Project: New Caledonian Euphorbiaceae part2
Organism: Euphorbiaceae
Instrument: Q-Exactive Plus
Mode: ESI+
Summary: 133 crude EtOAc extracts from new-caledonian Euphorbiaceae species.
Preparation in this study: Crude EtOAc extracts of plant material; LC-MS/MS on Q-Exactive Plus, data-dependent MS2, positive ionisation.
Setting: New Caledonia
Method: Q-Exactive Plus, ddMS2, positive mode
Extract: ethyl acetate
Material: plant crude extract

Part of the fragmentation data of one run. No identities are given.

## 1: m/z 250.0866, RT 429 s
m/e	Height
105.0339	46
204.0809	44
222.0916	4
232.0758	100
233.0791	10
250.0862	14

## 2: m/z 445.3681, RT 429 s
m/e	Height
95.0860	42
107.0860	25
109.1016	34
119.0858	25
121.1016	28
123.1172	25
133.1014	49
135.1170	46
145.1014	25
147.1170	100
159.1169	29
161.1326	27
163.1483	25
187.1483	30
189.1639	55
201.1638	41
203.1795	41
207.1746	37

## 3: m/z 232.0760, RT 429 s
m/e	Height
64.0195	4
105.0339	63
177.0701	12
195.0808	3
203.0733	11
204.0810	70
205.0855	7
222.0917	3
232.0759	100

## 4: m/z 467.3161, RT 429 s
m/e	Height
67.0550	4
81.0705	6
89.0604	5
95.0859	5
109.1017	5
137.0599	100
138.0632	6
151.0756	12
163.0755	44
177.0912	99
178.0947	6
191.1069	49
205.1223	5

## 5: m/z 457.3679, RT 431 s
m/e	Height
57.0706	9
69.0705	8
81.0704	11
93.0703	6
95.0860	26
107.0858	12
109.1015	21
119.0857	6
121.1014	13
123.0443	100
123.1171	11
125.0599	28
133.1013	6
135.1168	9
137.0598	40
149.1324	8
161.1323	6
163.1482	7

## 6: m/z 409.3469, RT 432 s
m/e	Height
69.0705	61
81.0704	48
85.0653	59
95.0859	100
107.0858	53
109.1014	96
119.0858	47
121.1014	67
123.1170	33
133.1012	47
135.1168	47
147.1168	34
149.1324	36
159.1168	32
161.1325	71
163.1482	35
173.1327	32
187.1480	31

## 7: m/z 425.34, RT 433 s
m/e	Height
69.0705	59
81.0704	48
83.0861	29
93.0704	31
95.0859	100
107.0859	60
109.1015	84
119.0858	43
121.1014	63
123.1168	37
133.1012	35
135.1169	46
145.1012	27
147.1166	31
149.1324	33
161.1324	35
187.1483	28
201.1633	26

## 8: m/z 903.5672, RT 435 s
m/e	Height
64.0411	7
322.1623	8
340.1748	3
350.1930	12
467.2743	3
477.2944	3
549.3145	58
550.3178	10
561.2498	3
562.2530	5
567.3248	13
577.3455	14
595.3577	3
676.4114	10
694.4255	3
776.4668	37
777.4692	10
903.5663	100

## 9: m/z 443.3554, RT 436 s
m/e	Height
69.0706	40
81.0705	61
83.0861	39
93.0705	29
95.0860	100
107.0859	51
109.1016	83
119.0861	31
121.1015	70
123.1173	27
127.1119	23
133.1017	31
135.1171	45
137.1329	27
147.1170	36
149.1325	29
161.1329	31
177.1640	30

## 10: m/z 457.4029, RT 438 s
m/e	Height
69.0706	45
81.0705	54
83.0862	39
95.0861	100
107.0860	62
109.1016	97
119.0859	37
121.1015	96
123.1172	51
125.0965	59
133.1014	38
135.1171	58
147.1171	34
149.1328	37
161.1328	39
163.1484	44
175.1484	36
191.1797	41

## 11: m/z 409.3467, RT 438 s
m/e	Height
69.0706	30
81.0705	48
85.0654	50
95.0861	100
107.0860	48
109.1016	86
119.0858	40
121.1016	61
123.1172	43
133.1014	41
135.1172	41
137.1328	31
145.1015	29
147.1171	40
149.1328	33
161.1327	61
187.1485	30
203.1797	32

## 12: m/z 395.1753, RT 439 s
m/e	Height
57.0706	4
69.0705	4
81.0707	6
95.0859	5
98.0969	100
109.1017	5
182.1541	15
311.1173	47
312.1205	4

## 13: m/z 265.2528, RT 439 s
m/e	Height
55.0550	44
57.0706	37
67.0549	48
69.0705	100
71.0862	23
81.0704	84
83.0861	89
93.0704	27
95.0859	92
97.1016	80
107.0858	28
109.1015	53
111.0807	18
111.1171	29
121.1014	43
135.1170	49
149.1325	25
265.2520	21

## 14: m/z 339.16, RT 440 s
m/e	Height
132.9957	20
144.9956	15
159.0113	25
167.0161	16
169.0322	20
171.0115	23
172.9906	37
173.0271	21
176.9854	59
183.0476	15
185.0274	16
187.0063	48
189.0059	19
190.0093	14
191.0011	100
201.0219	23
205.0166	24
227.0373	23

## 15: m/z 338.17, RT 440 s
m/e	Height
131.0004	22
143.0003	18
157.0158	24
165.0210	15
167.0366	21
169.0160	22
170.9953	35
171.0315	20
174.9902	66
176.9856	20
183.0317	15
185.0110	47
187.0065	16
189.0057	100
191.0008	37
199.0266	20
203.0210	26
225.0417	19

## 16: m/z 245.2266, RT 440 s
m/e	Height
81.0705	54
91.0548	29
93.0704	35
95.0861	63
105.0704	42
107.0860	36
109.1016	36
119.0859	63
121.1016	53
133.1014	80
135.1171	33
147.1170	64
149.1327	36
161.1327	66
163.1483	35
175.1484	52
189.1641	31
245.2266	100

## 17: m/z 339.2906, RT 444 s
m/e	Height
55.0553	51
57.0345	36
57.0709	38
67.0552	38
69.0709	100
71.0865	21
79.0552	14
81.0708	49
83.0865	71
93.0708	22
95.0865	58
97.1021	49
107.0864	20
109.1021	30
111.1176	13
121.1021	31
135.1176	22
149.1331	11

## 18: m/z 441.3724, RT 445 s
m/e	Height
69.0706	22
81.0704	69
83.0860	16
93.0703	17
95.0860	100
107.0859	29
109.1015	60
119.0860	18
121.1014	39
123.1170	30
133.1013	18
135.1169	30
137.1326	78
147.1169	21
149.1325	18
161.1326	18
175.1482	15
187.1481	14

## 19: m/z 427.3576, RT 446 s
m/e	Height
69.0704	46
81.0702	51
93.0701	25
95.0857	100
107.0856	47
109.1012	71
119.0855	30
121.1011	59
123.1168	36
133.1010	32
135.1167	36
145.1007	30
147.1165	39
149.1322	31
159.1165	35
161.1319	24
165.0907	22
187.1478	25

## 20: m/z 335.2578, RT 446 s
m/e	Height
55.0548	11
57.0340	18
57.0705	9
67.0547	61
69.0703	19
81.0702	98
83.0857	15
93.0701	21
95.0857	100
97.1013	10
107.0857	17
109.1012	53
119.0854	10
121.1010	19
123.1166	33
127.0388	12
135.1165	15
137.1319	10

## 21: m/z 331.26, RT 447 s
m/e	Height
57.0706	26
67.0548	12
69.0705	7
71.0861	21
81.0704	20
83.0860	7
85.1016	13
93.0702	18
95.0859	95
107.0859	15
109.1014	44
119.0857	6
121.1013	100
123.1169	13
133.1013	7
145.1014	8
147.1170	7
161.1325	7

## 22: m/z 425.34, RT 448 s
m/e	Height
69.0705	31
81.0704	49
95.0859	100
107.0858	58
109.1014	96
119.0857	39
121.1014	78
123.1170	36
133.1013	42
135.1169	60
147.1169	35
149.1325	36
159.1166	28
161.1325	38
175.1481	29
189.1637	44
191.1793	34
203.1792	28

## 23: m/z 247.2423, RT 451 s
m/e	Height
57.0706	7
67.0549	32
69.0705	12
79.0548	27
81.0704	42
83.0861	10
93.0703	42
95.0859	39
97.1016	7
107.0859	41
109.1015	21
121.1014	100
122.1047	6
123.1170	8
135.1169	67
149.1325	26
163.1482	11
247.2420	25

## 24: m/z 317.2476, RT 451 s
m/e	Height
67.0549	17
81.0705	25
93.0704	8
95.0860	100
107.0859	12
109.1016	75
111.0809	5
119.0858	5
121.1015	28
123.1171	32
133.1013	5
147.1169	8
149.1326	13
161.1327	21
163.1483	7
175.1481	8
189.1279	8
207.1380	5

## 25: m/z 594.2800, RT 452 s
m/e	Height
447.2175	6
460.2248	15
461.2318	17
462.2374	8
492.2541	4
505.2203	9
506.2241	4
533.2556	100
534.2587	56
535.2621	7
594.2798	50

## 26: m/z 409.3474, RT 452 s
m/e	Height
69.0706	39
81.0706	49
83.0862	31
95.0861	100
107.0860	49
109.1016	81
119.0859	40
121.1016	58
123.1172	37
133.1015	37
135.1169	42
147.1171	38
149.1325	29
159.1171	33
161.1326	56
163.1483	32
187.1483	44
189.1639	27

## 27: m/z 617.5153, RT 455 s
m/e	Height
57.0707	41
67.0549	55
69.0706	40
81.0705	96
83.0861	36
93.0704	43
95.0860	100
97.1017	34
105.0703	33
107.0859	48
109.1015	65
119.0858	54
121.1014	60
133.1012	41
135.1171	43
145.1013	28
159.1169	30
163.0387	30

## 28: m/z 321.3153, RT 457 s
m/e	Height
55.0550	41
57.0706	43
67.0549	41
69.0705	100
71.0862	27
81.0704	72
83.0860	85
85.1017	15
93.0703	21
95.0859	82
97.1016	68
107.0859	21
109.1015	48
111.1171	24
121.1014	33
123.1171	25
135.1168	31
149.1323	17

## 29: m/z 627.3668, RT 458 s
m/e	Height
89.0602	4
95.0859	4
201.0160	100
449.3395	9
627.3654	57

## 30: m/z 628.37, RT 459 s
m/e	Height
201.0164	100
202.0199	15
203.0323	6
449.3394	10
450.3446	5
628.3701	32

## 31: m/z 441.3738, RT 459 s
m/e	Height
69.0706	19
81.0704	49
83.0861	16
93.0704	19
95.0859	100
107.0859	50
109.1015	69
121.1014	62
123.1169	43
135.1168	43
137.1326	25
147.1168	39
149.1325	46
161.1325	39
163.1481	36
175.1482	23
177.1636	16
191.1796	19

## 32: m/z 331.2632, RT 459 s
m/e	Height
67.0548	13
81.0704	47
93.0704	23
95.0860	70
105.0702	23
107.0859	44
109.1015	57
119.0858	21
121.1014	50
123.1171	18
133.1012	25
135.1169	22
147.1168	52
149.1325	38
161.1324	50
163.1482	22
175.1481	19
257.2263	100

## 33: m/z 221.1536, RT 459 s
m/e	Height
105.0702	17
119.0857	14
145.1012	5
147.1169	100
148.1199	7
175.1481	18

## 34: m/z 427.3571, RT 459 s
m/e	Height
69.0706	30
81.0705	49
83.0862	28
93.0705	28
95.0861	100
107.0860	44
109.1017	59
119.0859	34
121.1016	54
123.1173	35
133.1017	24
135.1170	41
145.1012	22
147.1172	30
149.1327	24
161.1329	28
163.1486	25
191.1802	27

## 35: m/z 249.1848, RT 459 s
m/e	Height
81.0706	4
95.0861	11
105.0704	14
107.0860	6
109.1016	4
119.0860	16
121.1016	6
133.1015	15
147.1171	7
173.1329	7
175.1485	100
176.1518	9
203.1798	8
231.1744	4

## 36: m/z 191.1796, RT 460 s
m/e	Height
55.0550	12
69.0706	29
81.0705	21
83.0862	18
93.0705	31
95.0861	100
97.1018	12
105.0705	7
107.0860	49
109.1016	47
121.1016	91
123.1171	8
133.1017	11
135.0809	9
135.1171	84
149.0824	8
149.1327	24
191.1798	97

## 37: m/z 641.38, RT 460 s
m/e	Height
64.0261	6
89.0603	7
201.0161	7
203.0318	13
461.3390	100
462.3424	48
463.3462	11
641.3788	80

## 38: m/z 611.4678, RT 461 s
m/e	Height
55.0549	41
67.0548	59
69.0705	47
79.0547	39
81.0703	100
83.0860	41
93.0702	63
95.0859	96
107.0858	54
109.1014	51
119.0855	40
121.1011	51
131.0856	51
133.1012	38
145.1010	52
159.1167	42
173.1318	39
255.2322	43

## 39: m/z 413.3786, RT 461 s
m/e	Height
69.0706	17
81.0705	44
95.0861	74
97.1018	22
107.0860	52
109.1016	59
119.0860	26
121.1016	34
123.1172	40
133.1014	21
135.1172	33
137.1328	18
147.1171	30
149.1327	25
161.1327	74
163.1483	29
179.1433	100
189.1641	25

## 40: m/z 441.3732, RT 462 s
m/e	Height
69.0706	31
81.0704	58
93.0703	25
95.0860	100
107.0859	54
109.1015	87
119.0860	23
121.1015	67
123.1171	48
133.1014	30
135.1170	55
137.1326	32
147.1170	34
149.1326	45
161.1325	44
163.1484	30
175.1484	23
177.1642	20

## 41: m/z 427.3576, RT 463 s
m/e	Height
81.0705	48
95.0860	100
107.0859	47
109.1016	75
119.0859	41
121.1014	73
123.1170	30
133.1012	34
135.1169	45
145.1016	28
147.1170	30
149.1328	28
159.1170	26
161.1326	25
163.1481	30
187.1483	24
189.1642	23
191.1797	37

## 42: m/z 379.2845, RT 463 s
m/e	Height
93.0704	20
105.0703	5
107.0859	41
121.0650	13
133.1013	53
135.1169	22
161.0961	50
179.1067	100
180.1101	6
197.1174	6

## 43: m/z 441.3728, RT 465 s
m/e	Height
69.0706	25
81.0704	52
93.0705	18
95.0860	100
107.0859	54
109.1015	81
119.0858	19
121.1015	69
123.1171	48
133.1013	24
135.1170	52
137.1326	26
147.1169	43
149.1326	50
161.1326	44
163.1482	41
175.1481	24
177.1641	20

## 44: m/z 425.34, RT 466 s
m/e	Height
81.0705	70
85.0654	41
95.0860	95
107.0859	57
109.1015	79
119.0858	35
121.1014	100
123.1170	35
133.1013	64
135.1170	44
147.1168	37
149.1326	39
159.1168	35
161.1326	44
175.1481	43
187.1482	36
201.1639	37
295.2420	47

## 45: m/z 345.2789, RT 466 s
m/e	Height
67.0548	19
81.0703	38
93.0704	7
95.0859	100
105.0701	11
107.0858	22
109.1014	72
119.0857	9
121.1012	39
123.1169	48
133.1012	8
135.1169	7
147.1167	30
149.1324	22
161.1323	35
163.1481	10
175.1481	17
271.2418	15

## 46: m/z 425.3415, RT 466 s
m/e	Height
81.0704	59
85.0653	57
93.0703	35
95.0859	77
107.0858	52
109.1014	45
119.0858	32
121.1014	100
133.1011	63
135.1168	40
147.1167	38
149.1323	32
159.1167	41
161.1323	38
175.1482	45
187.1486	31
201.1635	38
295.2417	51

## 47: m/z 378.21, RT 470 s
m/e	Height
57.0708	7
69.0707	4
71.0863	4
81.0708	4
89.0605	10
109.1019	4
237.0579	6
255.0690	5
257.0837	5
331.1361	4
333.1523	28
335.1680	100
336.1683	10
337.1838	53
338.1872	5
353.1782	10
355.1946	35

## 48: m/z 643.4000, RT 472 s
m/e	Height
64.0757	5
201.0166	100
202.0198	12
203.0332	12
465.3711	10
643.3982	65

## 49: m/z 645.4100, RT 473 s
m/e	Height
95.0860	8
137.1327	4
201.0162	100
202.0195	37
203.0323	89
204.0353	7
465.3711	60
466.3745	21
645.4069	79

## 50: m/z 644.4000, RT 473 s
m/e	Height
201.0161	100
202.0194	14
203.0324	12
465.3709	17
466.3736	6
644.4009	41

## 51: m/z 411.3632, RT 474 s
m/e	Height
69.0706	45
81.0705	61
83.0862	31
95.0861	100
107.0860	44
109.1016	59
119.0859	32
121.1015	40
123.1173	30
133.1015	34
135.1171	39
145.1013	29
147.1170	39
149.1327	29
157.1013	28
159.1170	39
161.1328	28
175.1121	30

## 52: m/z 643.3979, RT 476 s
m/e	Height
95.0860	4
201.0161	100
202.0196	6
465.3711	14
643.3964	77

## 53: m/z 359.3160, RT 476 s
m/e	Height
55.0550	12
57.0342	8
57.0707	100
63.9568	16
63.9604	6
67.0550	22
69.0706	19
71.0862	83
81.0705	36
83.0861	27
85.1018	54
95.0861	54
97.1015	21
107.0858	6
109.1017	24
111.1173	7
121.1016	5
123.1174	11

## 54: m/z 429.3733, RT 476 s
m/e	Height
57.0707	43
69.0707	60
71.0862	47
81.0705	62
83.0861	37
95.0860	87
107.0860	43
109.1016	58
121.1014	53
133.1014	39
135.1171	36
145.1014	40
147.1172	49
157.1015	35
159.1171	53
161.1327	33
165.0912	34
311.2947	100

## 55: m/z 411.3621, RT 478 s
m/e	Height
57.0706	24
69.0705	40
81.0704	70
83.0860	27
93.0703	34
95.0859	100
105.0701	27
107.0858	45
109.1014	60
119.0858	26
121.1014	50
123.1170	26
133.1012	37
135.1167	30
145.1012	26
147.1168	28
159.1170	25
161.1324	28

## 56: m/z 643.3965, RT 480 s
m/e	Height
201.0159	82
465.3703	11
643.3963	100

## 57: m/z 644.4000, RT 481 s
m/e	Height
63.9291	6
95.0862	5
201.0164	100
202.0199	13
203.0325	7
465.3713	21
466.3749	6
644.4019	77

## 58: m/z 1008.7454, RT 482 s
m/e	Height
71.0867	24
73.0660	10
83.0868	5
85.1024	20
87.0452	18
89.0609	100
117.0921	6
133.0871	23

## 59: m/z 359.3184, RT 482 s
m/e	Height
55.0554	9
57.0348	8
57.0711	100
67.0554	21
69.0710	20
71.0867	83
81.0711	36
83.0866	20
85.1023	46
95.0867	51
97.1023	20
109.1023	24
111.1179	6
123.1179	9

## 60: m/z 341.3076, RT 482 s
m/e	Height
55.0554	9
57.0347	28
57.0711	100
67.0554	15
69.0710	17
71.0867	79
81.0710	24
83.0867	18
85.1023	47
89.0609	7
95.0867	34
97.1023	12
103.0766	4
109.1023	16
111.1181	4
123.1180	5
341.3078	10
